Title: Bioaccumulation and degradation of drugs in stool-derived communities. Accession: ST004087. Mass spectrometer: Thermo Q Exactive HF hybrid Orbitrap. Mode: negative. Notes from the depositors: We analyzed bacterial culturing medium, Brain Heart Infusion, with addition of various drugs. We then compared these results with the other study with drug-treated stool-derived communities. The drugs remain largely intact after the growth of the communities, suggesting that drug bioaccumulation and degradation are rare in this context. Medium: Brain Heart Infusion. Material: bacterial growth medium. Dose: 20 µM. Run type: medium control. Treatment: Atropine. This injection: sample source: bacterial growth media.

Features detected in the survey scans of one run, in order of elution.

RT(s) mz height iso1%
165 410.106 1.6e5 -
165 460.169 1.4e5 -
165 124.040 1.3e5 -
165 413.070 1.1e6 -
165 308.125 6.8e5 15
165 96.969 3.5e5 -
165 359.194 2.8e5 -
165 216.099 2.4e5 -
165 541.263 2.3e5 -
165 343.126 1.8e5 -
165 314.136 1.6e5 -
165 351.141 1.5e5 -
166 209.066 1.1e6 -
166 210.088 9.8e5 -
166 341.109 5.0e5 -
166 560.258 4.8e5 33
166 657.322 2.2e5 -
166 324.120 2.0e5 -
166 197.012 1.8e5 -
166 455.102 1.7e5 -
166 252.018 1.6e5 -
166 188.056 1.5e5 -
166 632.205 1.4e5 -
166 566.751 1.3e5 -
166 685.319 8.0e5 77
166 746.357 5.8e5 38
166 145.061 5.8e5 -
166 506.273 3.7e5 -
166 583.201 2.6e5 -
166 307.115 2.3e5 -
166 420.235 2.3e5 -
166 343.235 2.1e5 -
166 716.348 2.1e5 -
166 325.017 1.7e5 -
166 473.153 1.5e5 -
166 647.290 1.3e5 -
166 476.236 1.3e5 -
167 284.137 1.2e6 -
167 210.991 1.2e6 -
167 444.210 4.5e5 -
167 270.121 4.3e5 -
167 166.034 4.0e5 -
167 407.168 3.9e5 -
167 251.079 3.8e5 -
167 430.195 3.7e5 -
167 224.077 2.4e5 -
167 645.311 2.0e5 -
167 357.105 1.4e5 -
167 366.215 1.3e5 -
167 355.235 1.3e5 -
167 521.211 1.3e5 -
167 224.023 5.2e5 -
167 572.115 4.8e5 -
167 691.236 3.7e5 34
167 500.237 3.2e5 -
167 385.257 2.9e5 -
167 339.087 1.7e5 -
167 173.104 1.6e5 -
167 343.162 1.5e5 -
167 452.178 1.4e5 -
168 517.214 1.2e6 19
168 229.083 8.8e5 -
168 428.215 5.3e5 -
168 338.184 5.0e5 -
168 320.173 4.8e5 -
168 263.071 4.2e5 -
168 402.165 2.9e5 -
168 444.174 1.8e5 -
168 75.525 1.6e5 -
168 278.088 1.6e5 -
168 421.246 1.4e5 -
168 165.075 1.3e5 -
168 504.148 9.8e5 19
168 387.189 8.0e5 -
168 188.104 6.1e5 -
168 431.179 6.0e5 -
168 513.232 4.1e5 -
168 284.099 3.2e5 -
168 216.051 2.8e5 -
168 101.071 2.6e5 -
168 327.167 2.0e5 -
168 172.022 1.7e5 -
168 373.173 1.3e6 -
168 253.131 1.1e6 -
168 392.114 1.0e6 -
168 290.136 9.1e5 -
168 304.152 9.0e5 -
168 72.008 6.1e5 -
168 287.136 4.4e5 -
168 180.981 4.1e5 -
168 447.210 3.7e5 -
168 315.168 2.8e5 -
168 435.236 2.7e5 -
168 353.183 2.6e5 -
168 474.221 2.6e5 -
168 105.031 2.5e5 -
168 571.274 2.4e5 -
168 264.109 2.2e5 -
168 303.083 2.1e5 -
168 185.006 1.8e5 -
168 272.126 1.5e5 -
169 546.735 1.4e6 -
169 403.149 1.3e6 -
169 87.008 1.2e6 -
169 429.199 7.4e5 -
169 191.032 7.4e5 -
169 246.109 7.0e5 -
169 604.248 6.0e5 28
169 586.285 5.9e5 -
169 191.003 5.5e5 -
169 238.987 5.2e5 -
169 295.094 5.0e5 -
169 502.216 4.2e5 -
169 445.194 3.6e5 -
169 406.183 3.6e5 -
169 399.054 3.3e5 -
169 369.043 2.9e5 -
169 446.169 1.9e5 -
169 549.279 1.6e5 -
169 179.435 1.3e5 -
169 629.309 7.2e5 -
169 95.024 4.2e5 -
169 365.157 3.4e5 -
169 345.050 3.3e5 -
169 357.226 2.4e5 -
169 306.083 2.3e5 -
169 191.975 2.3e5 -
169 261.073 2.0e5 -
169 211.001 2.0e5 -
169 573.253 1.9e5 -
169 262.057 1.6e5 -
170 288.120 1.4e6 -
170 245.971 1.3e6 -
170 147.042 1.2e6 -
170 138.984 1.2e6 -
170 85.028 6.7e5 -
170 183.970 6.6e5 -
170 293.099 6.5e5 -
170 315.081 5.8e5 -
170 383.115 5.6e5 -
170 94.994 5.4e5 -
170 279.018 5.3e5 -
170 297.086 4.9e5 -
170 201.981 4.4e5 -
170 331.163 4.2e5 -
170 393.994 3.4e5 -
170 111.029 1.6e5 -
170 239.077 1.4e6 -
170 280.104 1.4e6 -
170 417.163 9.6e5 -
170 389.168 6.6e5 -
170 374.169 6.6e5 -
170 145.550 6.2e5 -
170 258.110 6.2e5 -
170 146.543 6.0e5 -
170 602.196 5.7e5 -
170 220.082 5.5e5 -
170 191.764 4.4e5 -
170 190.279 4.2e5 -
170 345.142 3.8e5 -
170 289.068 3.7e5 -
170 443.080 3.4e5 -
170 182.996 3.2e5 -
170 205.976 3.0e5 -
170 88.987 2.4e5 -
170 387.237 1.7e5 -
170 237.062 1.3e5 -
170 174.088 1.2e6 -
170 89.024 1.1e6 -
170 193.035 5.0e5 -
170 337.126 3.1e5 -
170 299.136 1.9e5 -
170 198.991 1.6e5 -
171 393.153 9.5e5 -
171 202.083 9.5e5 -
171 343.210 8.0e5 -
171 456.211 7.0e5 -
171 276.120 6.4e5 -
171 308.099 5.6e5 -
171 324.168 4.5e5 -
171 711.406 2.4e5 -
171 289.124 2.0e5 -
171 406.220 1.4e5 -
171 318.131 1.4e6 -
171 523.325 1.4e6 30
171 329.220 4.7e5 -
171 250.093 4.5e5 -
171 460.206 4.0e5 -
171 215.032 3.7e5 -
171 343.235 3.2e5 -
171 98.024 2.6e5 -
171 423.152 2.3e5 -
171 415.184 2.1e5 -
172 210.992 1.2e6 -
172 315.204 9.4e5 -
172 547.227 8.1e5 74
172 171.006 7.2e5 -
172 701.275 5.4e5 -
172 293.049 4.8e5 -
172 559.199 4.6e5 -
172 385.173 4.5e5 -
172 415.231 3.9e5 -
172 235.076 3.8e5 -
172 499.180 2.5e5 -
172 229.156 1.4e5 -
172 545.184 8.6e5 -
172 459.045 4.9e5 -
172 473.163 3.7e5 -
172 513.123 3.5e5 -
172 431.104 3.3e5 -
172 533.137 3.0e5 -
172 601.212 2.7e5 -
172 218.030 1.4e5 -
172 532.189 1.4e5 -
173 341.109 1.5e6 -
173 377.086 1.1e6 -
173 589.211 1.0e6 -
173 558.216 8.7e5 -
173 729.232 7.4e5 -
173 722.301 7.2e5 32
173 598.285 4.7e5 -
173 373.192 4.1e5 -
173 401.168 3.6e5 -
173 167.997 2.9e5 -
173 122.072 2.7e5 -
173 396.189 2.6e5 -
173 358.173 2.3e5 -
173 600.299 2.3e5 -
173 168.042 2.2e5 -
173 166.062 2.0e5 -
173 416.252 1.9e5 -
173 311.038 1.7e5 -
173 320.146 1.7e5 -
173 166.965 1.7e5 -
173 403.184 1.3e6 17
173 433.194 7.7e5 20
173 228.064 7.2e5 -
173 354.179 6.9e5 -
173 304.115 5.9e5 -
173 419.179 4.9e5 -
173 414.200 4.3e5 -
173 373.221 2.5e5 -
173 289.937 2.2e5 -
173 412.257 1.3e5 -
173 395.131 1.3e5 -
173 323.029 7.5e5 -
173 473.091 4.0e5 -
173 343.162 3.6e5 -
173 329.147 3.4e5 -
173 276.139 2.9e5 -
173 587.269 2.8e5 -
173 447.174 2.7e5 -
173 487.216 2.1e5 -
173 543.690 2.1e5 -
173 453.211 1.5e5 -
174 346.126 1.4e6 15
174 253.131 8.7e5 -
174 246.109 7.8e5 -
174 178.072 5.4e5 -
174 677.339 5.0e5 -
174 544.226 4.6e5 33
174 348.142 1.8e5 -
174 201.124 1.7e5 -
174 273.121 1.5e5 -
174 206.066 1.3e5 -
174 548.104 1.3e5 -
174 87.008 1.3e6 -
174 115.003 1.1e6 -
174 161.056 1.1e6 -
174 191.006 5.9e5 -
174 537.063 5.2e5 -
174 114.019 5.1e5 -
174 191.038 4.5e5 -
174 133.027 4.0e5 -
174 236.023 3.8e5 -
174 185.056 3.7e5 -
174 329.194 2.9e5 -
174 303.060 2.6e5 -
174 405.071 2.3e5 -
174 336.168 2.2e5 -
175 308.162 5.7e5 -
175 301.044 4.0e5 -
175 415.124 3.8e5 -
175 373.066 3.8e5 -
175 371.157 3.7e5 -
175 401.215 2.1e5 -
175 310.152 2.1e5 -
175 400.232 2.1e5 -
175 543.243 2.0e5 -
175 71.013 1.7e5 -
175 386.241 1.6e5 -
175 259.034 1.5e5 -
175 322.045 1.3e6 -
175 342.144 8.6e5 -
175 202.083 8.1e5 -
175 257.125 5.9e5 -
175 189.051 5.3e5 -
175 581.271 3.9e5 -
175 257.115 3.8e5 -
175 355.103 2.9e5 -
175 443.192 2.4e5 -
175 300.060 1.5e5 -
175 98.973 1.1e6 -
175 196.950 9.9e5 -
175 96.972 9.9e5 -
175 303.131 8.3e5 -
175 96.965 6.5e5 -
175 96.971 5.9e5 -
175 158.925 5.7e5 -
175 264.147 4.9e5 -
175 96.975 4.6e5 -
175 420.021 4.5e5 -
175 443.632 4.1e5 -
175 164.957 3.9e5 -
175 401.108 3.7e5 -
175 559.237 3.6e5 -
175 294.928 3.2e5 -
175 178.940 3.0e5 -
175 376.136 2.8e5 -
175 331.055 2.4e5 -
175 97.238 2.1e5 -
176 210.962 4.4e5 -
176 301.188 3.7e5 -
176 216.928 3.1e5 -
176 251.115 2.8e5 -
176 96.701 2.4e5 -
176 406.076 2.4e5 -
176 332.110 2.3e5 -
176 314.906 2.2e5 -
176 97.973 1.8e5 -
176 467.035 8.8e5 -
176 300.049 6.3e5 -
176 460.028 4.1e5 -
176 372.081 2.7e5 -
176 423.664 2.5e5 -
176 88.987 1.5e5 -
177 274.105 1.2e6 9
177 369.058 8.2e5 -
177 433.158 5.5e5 -
177 297.083 2.8e5 -
177 404.131 2.3e5 -
177 330.071 2.0e5 -
177 248.077 1.9e5 -
177 412.113 1.5e5 -
177 246.073 1.4e6 -
177 445.193 1.4e6 12
177 266.088 8.0e5 -
177 543.170 5.8e5 -
177 673.270 5.4e5 46
177 328.174 4.9e5 -
177 268.055 4.4e5 -
177 362.121 4.4e5 -
177 293.099 3.5e5 -
177 307.115 2.7e5 -
177 115.003 2.4e5 -
177 432.103 1.8e5 -
177 206.067 1.8e5 -
178 174.101 1.4e6 -
178 309.132 1.4e6 -
178 308.099 1.3e6 18
178 188.067 1.2e6 -
178 156.077 1.0e6 -
178 259.105 1.0e6 -
178 345.215 9.3e5 19
178 180.148 8.2e5 -
178 155.059 7.3e5 -
178 619.306 6.5e5 -
178 195.051 6.2e5 -
178 444.247 6.1e5 26
178 423.163 5.7e5 -
178 567.334 5.5e5 -
178 93.045 5.2e5 -
178 376.101 4.5e5 -
178 521.329 4.2e5 -
178 359.194 4.2e5 -
178 505.179 3.5e5 26
178 420.174 3.4e5 -
178 110.072 3.2e5 -
178 673.317 2.7e5 -
178 351.141 2.7e5 -
178 531.279 2.4e5 -
178 137.035 2.2e5 -
178 262.105 2.0e5 -
178 375.152 2.0e5 -
178 187.108 1.8e5 -
178 386.241 1.7e5 -
178 368.158 1.5e5 -
178 439.195 1.4e5 -
178 161.045 1.4e5 -
178 502.252 1.4e5 -
178 373.210 1.5e6 13
178 242.151 1.1e6 -
178 292.115 8.9e5 -
178 145.066 8.2e5 -
178 325.162 7.4e5 -
178 289.116 6.7e5 -
178 358.210 6.2e5 -
178 239.115 5.7e5 -
178 153.148 5.6e5 -
178 472.205 5.1e5 -
